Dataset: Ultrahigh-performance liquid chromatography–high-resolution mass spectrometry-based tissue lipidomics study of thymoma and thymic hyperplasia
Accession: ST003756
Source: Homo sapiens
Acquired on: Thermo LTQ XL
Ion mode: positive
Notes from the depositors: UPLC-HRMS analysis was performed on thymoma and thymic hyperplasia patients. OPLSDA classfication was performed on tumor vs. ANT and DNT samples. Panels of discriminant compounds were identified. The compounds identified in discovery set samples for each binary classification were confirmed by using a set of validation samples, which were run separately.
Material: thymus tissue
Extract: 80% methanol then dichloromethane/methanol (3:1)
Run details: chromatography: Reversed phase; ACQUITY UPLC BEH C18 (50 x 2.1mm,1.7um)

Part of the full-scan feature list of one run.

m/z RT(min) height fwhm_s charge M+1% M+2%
612.159 7.32 3.3e3 8 - - -
429.434 7.32 3.3e3 42 - - -
614.178 7.33 3.1e4 8 1 19 -
384.322 7.33 4.4e3 30 - - -
639.215 7.33 3.3e3 8 - - -
302.306 7.33 2.9e3 9 - - -
615.176 7.35 5.0e3 12 - - -
660.639 7.35 4.2e3 45 - - -
611.170 7.37 5.1e3 10 - - -
610.218 7.37 4.7e3 6 - - -
360.362 7.37 4.4e3 21 - - -
611.162 7.37 4.3e3 11 - - -
618.522 7.37 2.9e3 18 - - -
344.228 7.37 2.8e3 10 - - -
759.594 7.38 4.3e3 5 - - -
720.560 7.38 3.3e3 12 - - -
614.187 7.40 9.0e3 9 - - -
610.169 7.40 5.2e3 10 - - -
609.531 7.42 6.9e3 9 - - -
604.577 7.42 6.4e3 10 - - -
265.144 7.42 3.2e3 54 - - -
117.138 7.43 4.3e3 17 - - -
190.106 7.43 2.8e3 37 - - -
742.619 7.45 5.7e3 9 - - -
886.630 7.45 3.1e3 10 1 69 -
384.401 7.45 2.9e3 27 - - -
780.633 7.47 4.8e3 81 - - -
239.148 7.47 3.2e3 54 - - -
429.396 7.48 1.5e4 17 - - -
743.549 7.48 7.3e3 6 - - -
531.497 7.48 6.2e3 17 2 70 -
236.113 7.48 5.0e3 25 - - -
384.324 7.48 4.6e3 18 - - -
256.264 7.48 2.8e3 42 - - -
198.163 7.50 9.8e3 29 - - -
180.081 7.50 4.1e3 12 - - -
178.037 7.50 3.9e3 26 - - -
429.416 7.52 1.1e4 22 1 22 -
429.526 7.52 5.0e3 10 - - -
764.555 7.52 4.9e3 11 1 62 -
718.574 7.52 4.3e3 30 - - -
966.438 7.52 3.9e3 18 - - -
133.105 7.52 3.4e3 71 - - -
168.016 7.52 3.1e3 85 - - -
743.556 7.53 5.4e3 9 - - -
837.617 7.53 3.2e3 8 - - -
384.337 7.57 1.3e4 15 - - -
788.542 7.57 4.4e3 28 - - -
572.487 7.57 3.1e3 8 - - -
102.126 7.59 6.5e3 11 - - -
453.387 7.59 3.3e3 61 - - -
600.519 7.59 3.0e3 8 - - -
522.523 7.60 1.9e4 10 1 44 -
567.581 7.60 3.8e3 8 - - -
742.540 7.62 1.9e4 22 - - -
767.685 7.62 1.1e4 18 - - -
428.336 7.62 6.5e3 14 - - -
429.519 7.62 5.1e3 16 - - -
966.412 7.62 4.3e3 16 - - -
205.086 7.62 4.3e3 13 - - -
509.584 7.62 4.0e3 20 - - -
429.378 7.62 3.8e3 17 - - -
840.496 7.62 2.9e3 8 - - -
928.469 7.62 2.8e3 6 - - -
746.508 7.64 8.3e3 8 1 35 -
594.580 7.64 5.2e3 9 1 50 -
789.668 7.64 3.6e3 20 - - -
413.381 7.64 3.5e3 35 - - -
428.393 7.64 2.8e3 13 - - -
198.166 7.65 1.1e4 13 - - -
384.364 7.65 5.7e3 21 - - -
429.426 7.65 4.1e3 24 - - -
792.552 7.65 3.6e3 21 - - -
118.122 7.65 3.1e3 10 - - -
508.581 7.67 1.6e4 12 - - -
413.266 7.67 5.0e3 17 - - -
428.385 7.67 4.6e3 16 - - -
124.039 7.69 3.2e3 79 - - -
520.581 7.70 1.6e4 26 1 40 -
549.534 7.70 5.5e3 12 - - -
674.512 7.70 4.7e3 11 1 48 -
429.437 7.70 3.0e3 16 - - -
812.605 7.72 8.4e3 16 1 22 -
338.327 7.72 7.1e3 11 - - -
274.018 7.72 3.8e3 64 - - -
618.497 7.72 3.2e3 11 - - -
256.176 7.74 3.2e3 63 - - -
768.551 7.74 2.9e3 9 - - -
1000.787 7.75 1.0e4 15 - - -
594.592 7.75 5.4e3 7 - - -
772.523 7.75 4.6e3 10 - - -
1157.011 7.75 3.8e3 18 - - -
754.538 7.75 3.7e3 12 - - -
775.552 7.75 3.4e3 11 - - -
160.181 7.75 3.4e3 21 - - -
811.603 7.77 3.9e4 14 - - -
1047.796 7.77 1.8e4 12 1 41 -
1091.852 7.77 9.9e3 11 1 71 -
708.480 7.77 7.3e3 9 - - -
200.034 7.77 7.1e3 26 - - -
193.974 7.77 4.5e3 22 - - -
721.506 7.77 4.0e3 8 - - -
607.381 7.77 3.9e3 16 - - -
736.543 7.79 3.4e4 9 1 42 8
722.525 7.79 5.4e3 11 1 55 -
1158.015 7.79 4.9e3 12 - - -
820.620 7.79 4.4e3 12 1 67 -
724.511 7.79 3.7e3 10 - - -
618.505 7.79 3.1e3 16 - - -
1183.026 7.79 3.1e3 13 1 72 -
583.512 7.79 3.0e3 10 - - -
685.435 7.80 1.6e4 11 1 45 -
701.409 7.80 1.2e4 11 1 42 -
1001.790 7.80 7.6e3 13 1 64 -
851.548 7.80 6.5e3 13 1 62 -
522.598 7.80 4.3e3 13 - - -
694.495 7.80 3.7e3 13 - - -
177.130 7.80 2.8e3 9 - - -
707.490 7.80 2.8e3 10 - - -
495.221 7.80 2.8e3 18 - - -
1046.793 7.82 2.7e4 12 - - -
764.573 7.82 2.1e4 11 1 47 -
731.490 7.82 1.1e4 11 1 38 -
198.168 7.82 1.1e4 13 - - -
1068.775 7.82 5.5e3 8 1 46 -
551.308 7.82 5.4e3 12 - - -
658.539 7.82 5.4e3 8 - - -
722.499 7.82 5.3e3 10 1 56 -
734.526 7.82 4.3e3 11 1 65 -
742.608 7.82 3.1e3 4 - - -
711.521 7.84 1.3e4 11 - - -
582.508 7.84 1.1e4 13 - - -
709.497 7.84 5.7e3 10 - - -
708.450 7.84 3.5e3 12 - - -
777.572 7.84 3.0e3 8 - - -
836.616 7.85 1.4e4 17 1 55 -
607.375 7.85 6.6e3 20 - - -
551.293 7.85 5.9e3 7 - - -
552.304 7.85 3.3e3 9 - - -
300.202 7.85 2.9e3 20 - - -
742.544 7.87 6.6e3 13 - - -
200.033 7.87 6.4e3 18 - - -
904.590 7.87 3.7e3 28 - - -
750.526 7.87 3.5e3 5 - - -
212.149 7.87 3.4e3 74 - - -
384.325 7.87 3.4e3 23 - - -
229.200 7.87 3.1e3 8 - - -
272.938 7.90 2.9e3 11 - - -
608.381 7.92 3.4e3 20 - - -
118.122 7.92 3.0e3 10 - - -
495.231 7.94 4.5e3 15 - - -
772.625 7.94 4.3e3 6 - - -
284.331 7.94 3.2e3 53 - - -
338.321 7.96 4.6e3 45 - - -
151.061 7.96 4.4e3 30 - - -
333.334 7.96 3.0e3 21 - - -
296.186 7.97 4.0e3 39 - - -
284.295 7.97 3.3e3 59 - - -
767.587 7.97 3.0e3 15 - - -
776.557 7.99 1.2e4 15 1 43 -
429.419 7.99 7.6e3 44 - - -
338.334 7.99 5.9e3 23 - - -
442.399 7.99 4.9e3 27 - - -
429.505 7.99 4.5e3 6 - - -
384.375 7.99 3.6e3 8 - - -
575.550 8.01 1.2e4 12 1 36 -
620.608 8.01 1.0e4 11 1 50 -
633.616 8.01 3.8e3 9 - - -
160.181 8.01 3.4e3 34 - - -
521.511 8.02 9.5e3 13 - - -
198.167 8.02 9.0e3 6 - - -
142.026 8.02 3.8e3 12 - - -
158.118 8.02 3.4e3 28 - - -
766.545 8.02 2.9e3 11 - - -
752.558 8.06 6.2e3 13 - - -
509.583 8.06 5.1e3 12 - - -
131.118 8.06 3.0e3 21 - - -
520.508 8.07 3.2e4 10 1 36 -
584.580 8.07 2.1e4 10 1 20 -
560.500 8.07 1.6e4 10 1 27 -
921.858 8.07 1.4e4 10 1 61 18
609.527 8.07 9.1e3 19 - - -
722.509 8.07 7.3e3 14 1 47 -
721.645 8.07 3.8e3 16 - - -
283.283 8.07 3.2e3 13 - - -
286.927 8.07 3.1e3 81 - - -
734.649 8.09 5.3e3 11 - - -
734.516 8.09 5.3e3 14 - - -
1076.028 8.09 5.0e3 9 1 71 -
187.047 8.09 4.7e3 87 - - -
800.127 8.09 4.6e3 64 - - -
100.075 8.09 4.2e3 50 - - -
734.502 8.09 4.1e3 6 1 70 -
762.540 8.09 3.0e3 7 - - -
943.840 8.11 6.2e3 8 1 78 -
734.504 8.11 5.7e3 13 1 50 -
734.680 8.11 4.6e3 5 - - -
734.468 8.11 4.3e3 7 - - -
738.579 8.11 3.9e3 11 - - -
766.586 8.11 3.4e3 5 - - -
